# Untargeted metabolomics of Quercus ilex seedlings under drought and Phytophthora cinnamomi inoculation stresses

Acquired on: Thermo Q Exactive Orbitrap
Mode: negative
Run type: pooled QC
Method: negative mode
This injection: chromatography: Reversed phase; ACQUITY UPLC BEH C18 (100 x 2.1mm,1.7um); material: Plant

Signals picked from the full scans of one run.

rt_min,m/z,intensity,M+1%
13.99,96.970,1.1e8,-
14.02,96.969,1.2e8,-
14.02,116.928,1.3e7,-
14.08,112.985,3.3e8,-
14.10,112.985,3.3e8,-
14.10,96.969,1.2e8,-
14.10,78.959,1.0e7,-
14.16,116.928,1.4e7,-
14.19,112.985,3.1e8,-
14.25,112.985,3.2e8,-
14.25,96.969,1.1e8,-
14.36,96.970,9.8e7,-
14.37,116.928,1.4e7,-
14.41,116.928,1.4e7,-
14.42,96.969,1.0e8,-
14.48,96.969,9.9e7,-
14.54,112.985,3.5e8,2
14.54,96.969,1.0e8,-
14.56,112.985,3.2e8,-
14.61,96.969,9.7e7,-
14.61,116.928,1.4e7,-
14.66,112.985,3.2e8,-
14.66,116.928,1.4e7,-
14.70,112.985,3.4e8,-
14.72,96.969,9.2e7,-
14.74,116.928,1.4e7,-
14.76,112.985,3.3e8,-
14.76,116.928,1.4e7,-
14.78,96.969,9.9e7,-
14.78,116.928,1.4e7,-
14.78,164.957,1.2e7,-
14.79,112.985,3.4e8,-
14.82,116.928,1.4e7,-
14.82,112.985,3.1e8,-
14.83,96.970,8.9e7,-
14.84,116.928,1.5e7,-
14.88,112.985,3.3e8,-
14.88,116.928,1.5e7,-
14.94,96.969,8.8e7,-
